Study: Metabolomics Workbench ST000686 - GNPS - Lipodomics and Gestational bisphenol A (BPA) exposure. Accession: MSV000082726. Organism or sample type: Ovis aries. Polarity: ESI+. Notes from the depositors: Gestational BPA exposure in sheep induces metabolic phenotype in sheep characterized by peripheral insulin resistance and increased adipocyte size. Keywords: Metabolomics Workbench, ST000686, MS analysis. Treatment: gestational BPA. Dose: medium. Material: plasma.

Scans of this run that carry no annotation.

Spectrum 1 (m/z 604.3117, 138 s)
- 74.0976 = 4
- 146.9809 = 7
- 341.3050 = 14
- 441.3218 = 2
- 487.2775 = 38
- 544.5975 = 2
- 546.3506 = 100
- 569.3712 = 3
- 589.4276 = 17
- 604.3099 = 95

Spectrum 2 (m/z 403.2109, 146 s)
- 110.9917 = 1
- 284.2658 = 4
- 321.2087 = 31
- 339.2203 = 6
- 343.1986 = 4
- 343.2117 = 2
- 361.2077 = 2
- 362.2263 = 5
- 367.3167 = 2
- 403.2111 = 100

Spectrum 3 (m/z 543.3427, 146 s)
- 104.1070 = 12
- 184.0737 = 7
- 341.3028 = 5
- 447.2148 = 2
- 459.2180 = 3
- 506.2885 = 3
- 506.3582 = 13
- 507.3620 = 2
- 513.8086 = 6
- 543.3423 = 100

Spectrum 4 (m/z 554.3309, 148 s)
- 104.1079 = 17
- 184.0753 = 7
- 203.0075 = 12
- 262.0789 = 11
- 321.0329 = 8
- 377.0902 = 18
- 506.2933 = 10
- 537.1888 = 14
- 537.4330 = 10
- 554.3325 = 100

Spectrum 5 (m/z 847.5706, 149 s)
- 104.1072 = 8
- 487.2799 = 12
- 488.2729 = 4
- 503.2536 = 3
- 526.2552 = 4
- 546.3495 = 46
- 547.3535 = 11
- 763.4583 = 11
- 844.5818 = 4
- 847.5786 = 100

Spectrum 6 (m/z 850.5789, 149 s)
- 104.1077 = 1
- 184.0736 = 1
- 465.2330 = 16
- 487.2789 = 13
- 544.5912 = 1
- 546.3507 = 63
- 568.3331 = 6
- 791.4268 = 1
- 850.5874 = 100

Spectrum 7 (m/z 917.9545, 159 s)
- 184.0738 = 1
- 581.2397 = 2
- 599.8060 = 21
- 600.3102 = 9
- 608.8108 = 3
- 637.3042 = 7
- 659.2900 = 1
- 887.9640 = 2
- 900.6069 = 3
- 917.9554 = 100

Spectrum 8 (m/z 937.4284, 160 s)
- 301.1402 = 42
- 638.3040 = 2
- 657.1468 = 1
- 659.2835 = 100
- 934.4474 = 3
- 937.4352 = 97

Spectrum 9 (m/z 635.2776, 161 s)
- 147.1136 = 2
- 184.0763 = 3
- 337.0212 = 8
- 361.1567 = 4
- 393.0802 = 4
- 469.1096 = 6
- 553.2493 = 17
- 579.2292 = 4
- 581.2435 = 3
- 635.2850 = 100

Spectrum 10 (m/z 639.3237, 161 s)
- 337.0225 = 5
- 338.0253 = 5
- 339.0269 = 4
- 394.0878 = 6
- 395.0898 = 6
- 471.1219 = 5
- 526.1811 = 11
- 527.1844 = 31
- 582.2441 = 26
- 583.2469 = 100

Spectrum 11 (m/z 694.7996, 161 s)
- 59.0626 = 100
- 579.5333 = 12
- 581.2394 = 56
- 637.3021 = 99
- 638.3055 = 17
- 656.2784 = 13
- 665.2787 = 13
- 665.7833 = 15
- 686.2866 = 26
- 694.7978 = 43

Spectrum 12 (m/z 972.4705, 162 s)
- 525.1761 = 2
- 581.2395 = 12
- 582.2443 = 2
- 637.3026 = 100
- 638.3058 = 20
- 654.3290 = 32
- 655.3311 = 7
- 972.4758 = 14

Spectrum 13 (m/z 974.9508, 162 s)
- 581.2401 = 15
- 637.3026 = 100
- 638.3065 = 20
- 654.3286 = 18
- 655.3319 = 3
- 659.2846 = 75
- 660.2883 = 14
- 966.4443 = 2
- 966.9452 = 2
- 974.9542 = 55

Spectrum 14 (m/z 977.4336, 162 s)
- 659.2849 = 100
- 659.7852 = 3
- 660.2886 = 20
- 977.4341 = 73

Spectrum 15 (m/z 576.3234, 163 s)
- 119.0850 = 42
- 133.0655 = 6
- 157.1005 = 3
- 184.0714 = 6
- 235.1458 = 4
- 263.1273 = 12
- 397.2014 = 18
- 411.1796 = 7
- 517.3150 = 4
- 531.2715 = 100

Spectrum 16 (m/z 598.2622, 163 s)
- 239.0466 = 2
- 337.0238 = 4
- 393.0782 = 1
- 469.1162 = 7
- 525.1771 = 43
- 538.2272 = 1
- 542.1798 = 1
- 581.2410 = 100
- 581.4529 = 1
- 598.2711 = 17

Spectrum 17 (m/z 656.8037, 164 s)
- 581.2409 = 39
- 582.2441 = 10
- 583.2471 = 17
- 584.2496 = 29
- 637.3036 = 100
- 638.3080 = 22
- 639.3091 = 33
- 640.3121 = 88
- 654.3307 = 12
- 656.8076 = 21

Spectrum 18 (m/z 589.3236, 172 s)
- 59.0625 = 32
- 529.2198 = 1
- 531.2747 = 1
- 531.3603 = 1
- 587.4380 = 1
- 589.3256 = 100

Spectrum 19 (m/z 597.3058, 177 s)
- 59.0626 = 12
- 269.1443 = 1
- 403.2092 = 1
- 455.1331 = 12
- 473.1554 = 1
- 493.2480 = 1
- 537.1700 = 1
- 537.2769 = 4
- 597.3075 = 100

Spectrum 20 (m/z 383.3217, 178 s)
- 59.0651 = 11
- 81.0695 = 9
- 211.1694 = 9
- 301.1391 = 100
- 322.9817 = 9
- 323.2255 = 38
- 323.3080 = 16
- 338.3054 = 10
- 351.2924 = 40
- 365.3172 = 12

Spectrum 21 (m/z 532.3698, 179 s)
- 119.0852 = 100
- 120.0884 = 34
- 133.0636 = 18
- 134.0678 = 7
- 308.1216 = 5
- 397.2007 = 5
- 398.2029 = 10
- 412.1840 = 11
- 473.2990 = 16
- 532.3695 = 30

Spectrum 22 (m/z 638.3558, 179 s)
- 100.1126 = 12
- 337.0224 = 10
- 393.0839 = 6
- 470.1216 = 6
- 525.1826 = 13
- 526.1812 = 32
- 539.2540 = 12
- 581.2422 = 17
- 582.2426 = 98
- 638.3578 = 100

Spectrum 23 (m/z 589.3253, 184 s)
- 59.0626 = 41
- 59.0868 = 1
- 119.0848 = 1
- 303.2287 = 1
- 309.2036 = 7
- 337.2364 = 1
- 472.2835 = 1
- 531.2706 = 1
- 589.3242 = 100

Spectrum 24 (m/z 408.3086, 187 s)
- 81.0198 = 11
- 195.1218 = 35
- 221.1729 = 60
- 250.1763 = 82
- 266.1706 = 25
- 307.2464 = 11
- 362.2994 = 30
- 391.3407 = 19
- 406.2904 = 23
- 408.3069 = 100

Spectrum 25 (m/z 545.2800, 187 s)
- 119.0864 = 9
- 183.0406 = 11
- 229.0019 = 33
- 379.1020 = 16
- 425.2222 = 15
- 435.1673 = 100
- 485.2029 = 11
- 485.2565 = 9
- 487.2294 = 15
- 545.2808 = 63

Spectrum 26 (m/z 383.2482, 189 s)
- 301.1384 = 2
- 322.1947 = 2
- 323.2249 = 100
- 341.2344 = 33
- 359.2441 = 3
- 383.2513 = 22

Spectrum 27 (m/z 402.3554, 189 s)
- 156.1364 = 11
- 174.1477 = 21
- 269.2415 = 24
- 283.2635 = 24
- 311.2956 = 10
- 312.2965 = 31
- 313.2991 = 63
- 323.2268 = 8
- 385.3253 = 10
- 402.3557 = 100

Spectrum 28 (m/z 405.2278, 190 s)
- 120.9682 = 2
- 271.2550 = 2
- 323.2245 = 57
- 327.2934 = 3
- 341.2336 = 19
- 341.2629 = 2
- 345.2140 = 12
- 359.2477 = 3
- 364.2528 = 2
- 405.2268 = 100

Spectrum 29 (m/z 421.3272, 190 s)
- 309.2161 = 5
- 314.0105 = 5
- 321.1464 = 3
- 339.1993 = 7
- 347.2919 = 4
- 358.3044 = 8
- 389.3044 = 6
- 403.3342 = 4
- 403.3482 = 2
- 421.3276 = 100

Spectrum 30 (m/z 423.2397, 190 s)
- 170.9969 = 18
- 341.1979 = 33
- 341.2346 = 12
- 359.2035 = 9
- 363.2996 = 21
- 382.2212 = 16
- 391.3163 = 100
- 405.3027 = 10
- 405.3717 = 10
- 406.3610 = 29

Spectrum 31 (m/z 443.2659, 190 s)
- 309.2083 = 16
- 323.2241 = 100
- 327.2196 = 5
- 341.2346 = 34
- 359.2447 = 4
- 383.2461 = 12
- 383.2821 = 6
- 401.2570 = 1
- 401.2928 = 1
- 443.2661 = 16

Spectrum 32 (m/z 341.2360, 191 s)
- 121.0261 = 7
- 149.0230 = 19
- 152.0591 = 8
- 165.0676 = 14
- 253.2555 = 7
- 281.2419 = 8
- 301.1404 = 11
- 309.2771 = 8
- 323.2240 = 100
- 341.2334 = 39

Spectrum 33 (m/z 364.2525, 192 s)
- 254.2543 = 3
- 255.2589 = 11
- 273.2683 = 6
- 323.2251 = 100
- 327.2885 = 5
- 328.2939 = 4
- 329.2948 = 50
- 341.2344 = 39
- 347.3054 = 35
- 364.2492 = 9

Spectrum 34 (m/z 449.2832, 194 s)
- 104.9917 = 11
- 137.0175 = 2
- 315.2297 = 7
- 367.2810 = 100
- 389.2607 = 30
- 393.0745 = 2
- 407.2604 = 6
- 417.3359 = 2
- 431.0813 = 1
- 449.2845 = 27

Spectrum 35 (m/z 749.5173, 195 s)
- 391.2120 = 9
- 405.2295 = 7
- 437.2597 = 6
- 465.2485 = 33
- 615.4648 = 19
- 629.4782 = 26
- 647.4822 = 4
- 689.4979 = 100
- 707.5003 = 7
- 749.5203 = 95

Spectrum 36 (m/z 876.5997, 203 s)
- 184.0723 = 11
- 660.3230 = 1
- 693.4588 = 2
- 700.4503 = 2
- 817.4498 = 6
- 817.5005 = 1
- 840.5712 = 2
- 858.5781 = 11
- 876.5922 = 100

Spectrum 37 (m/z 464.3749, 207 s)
- 74.0976 = 29
- 133.0644 = 4
- 171.1374 = 3
- 428.3542 = 6
- 446.3720 = 13
- 464.3763 = 100

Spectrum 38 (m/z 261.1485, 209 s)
- 54.9862 = 8
- 98.9747 = 100
- 99.9787 = 29
- 140.0007 = 45
- 141.0019 = 40
- 158.9962 = 15
- 159.0117 = 10
- 159.0314 = 23
- 160.0000 = 16
- 201.0613 = 18

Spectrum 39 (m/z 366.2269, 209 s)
- 88.0756 = 36
- 88.1125 = 100
- 279.0902 = 3
- 334.2785 = 3
- 366.2294 = 13

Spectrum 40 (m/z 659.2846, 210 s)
- 133.0846 = 1
- 177.1088 = 1
- 577.2436 = 1
- 637.3132 = 2
- 650.9644 = 3
- 651.4709 = 1
- 657.1517 = 2
- 659.2866 = 100

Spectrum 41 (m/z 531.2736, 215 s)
- 119.0850 = 42
- 133.0635 = 10
- 135.0848 = 2
- 235.1477 = 3
- 243.0978 = 3
- 261.1096 = 1
- 307.1185 = 5
- 397.2004 = 12
- 411.1772 = 5
- 531.2734 = 100

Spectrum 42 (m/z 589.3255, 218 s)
- 59.0631 = 18
- 280.1555 = 1
- 426.3269 = 1
- 433.3337 = 1
- 497.3808 = 2
- 529.1493 = 3
- 529.2230 = 2
- 554.3712 = 2
- 587.4061 = 1
- 589.3250 = 100

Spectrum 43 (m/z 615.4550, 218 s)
- 89.0608 = 3
- 133.0855 = 5
- 177.1098 = 4
- 416.2638 = 3
- 495.2299 = 12
- 555.1853 = 4
- 555.2493 = 12
- 606.9393 = 9
- 607.4422 = 6
- 615.4514 = 100

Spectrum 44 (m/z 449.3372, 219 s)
- 59.0616 = 100
- 184.0696 = 7
- 367.1663 = 10
- 385.2717 = 2
- 417.3646 = 10
- 431.3804 = 5

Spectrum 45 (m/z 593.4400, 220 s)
- 89.0601 = 4
- 133.0855 = 5
- 133.0927 = 3
- 177.1137 = 4
- 385.3630 = 3
- 520.1976 = 3
- 533.3125 = 3
- 584.9225 = 22
- 585.4280 = 12
- 593.4388 = 100

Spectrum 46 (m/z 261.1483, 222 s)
- 98.9748 = 100
- 99.9767 = 27
- 140.0011 = 47
- 140.9996 = 21
- 141.0369 = 15
- 159.0300 = 31
- 160.0355 = 31
- 201.0271 = 9
- 201.0616 = 8
- 219.0754 = 14

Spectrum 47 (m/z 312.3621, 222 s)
- 57.0732 = 1
- 91.0547 = 11
- 121.0279 = 1
- 149.0226 = 16
- 183.1003 = 2
- 205.0834 = 3
- 256.2623 = 12
- 280.2637 = 1
- 295.2170 = 2
- 312.3608 = 100

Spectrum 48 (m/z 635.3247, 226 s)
- 163.1090 = 5
- 219.1725 = 6
- 271.2014 = 3
- 279.1102 = 3
- 361.0919 = 5
- 467.1359 = 7
- 523.1976 = 17
- 579.2586 = 23
- 617.4453 = 3
- 635.3209 = 100

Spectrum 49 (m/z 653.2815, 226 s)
- 329.0941 = 6
- 352.9973 = 3
- 409.0616 = 4
- 413.2587 = 3
- 485.0911 = 2
- 541.1508 = 21
- 597.2145 = 31
- 636.3242 = 15
- 651.1921 = 2
- 653.2776 = 100

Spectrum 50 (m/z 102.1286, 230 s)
- 57.0720 = 1
- 58.0671 = 4
- 60.0463 = 70
- 60.0826 = 34
- 61.0660 = 1
- 74.0968 = 2
- 102.1279 = 100

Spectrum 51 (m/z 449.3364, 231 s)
- 59.0621 = 100
- 184.0721 = 2
- 375.1754 = 2
- 375.3253 = 3
- 389.3390 = 5
- 393.1956 = 3
- 408.3237 = 2
- 413.3713 = 2
- 417.3333 = 10
- 431.3859 = 2

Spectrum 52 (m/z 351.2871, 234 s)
- 74.0984 = 1
- 121.0963 = 2
- 272.9808 = 1
- 333.3136 = 4
- 334.3102 = 4
- 351.2850 = 100

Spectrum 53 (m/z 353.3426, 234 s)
- 81.0708 = 7
- 95.0857 = 5
- 133.1018 = 5
- 135.1202 = 6
- 205.1937 = 5
- 219.2104 = 7
- 301.2864 = 8
- 319.2971 = 36
- 336.3245 = 100
- 353.3391 = 28

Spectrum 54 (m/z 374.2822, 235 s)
- 95.0840 = 7
- 128.9524 = 3
- 133.0536 = 3
- 135.0011 = 6
- 255.2265 = 12
- 256.9578 = 4
- 325.3007 = 18
- 339.2601 = 21
- 357.3052 = 7
- 374.2810 = 100

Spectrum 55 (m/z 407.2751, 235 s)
- 95.0862 = 1
- 297.2697 = 1
- 363.2867 = 10
- 371.3717 = 2
- 375.3163 = 1
- 375.3354 = 1
- 389.2033 = 1
- 389.3423 = 2
- 389.3718 = 1
- 407.2760 = 100

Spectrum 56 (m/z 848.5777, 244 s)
- 184.0722 = 15
- 610.3195 = 1
- 665.5076 = 1
- 788.4141 = 1
- 789.4613 = 1
- 789.4994 = 2
- 827.8950 = 1
- 830.5652 = 30
- 848.5763 = 100

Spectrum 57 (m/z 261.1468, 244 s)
- 88.0747 = 8
- 98.9746 = 100
- 99.9764 = 25
- 140.0025 = 27
- 140.9795 = 14
- 141.0033 = 20
- 158.9966 = 14
- 159.0318 = 22
- 160.0385 = 25
- 201.0668 = 12

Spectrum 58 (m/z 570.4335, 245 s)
- 89.0568 = 2
- 133.0638 = 9
- 177.0901 = 76
- 184.0711 = 1
- 371.2033 = 17
- 413.2646 = 4
- 459.0262 = 2
- 482.2151 = 1
- 570.4335 = 100

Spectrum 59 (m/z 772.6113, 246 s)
- 184.0728 = 34
- 754.5363 = 100
- 755.5842 = 2
- 772.6103 = 17

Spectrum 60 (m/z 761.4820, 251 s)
- 179.1049 = 5
- 184.0724 = 7
- 203.1404 = 1
- 219.1728 = 89
- 520.2029 = 1
- 688.3970 = 4
- 743.5374 = 8
- 744.4522 = 10
- 744.5685 = 3
- 761.4799 = 100
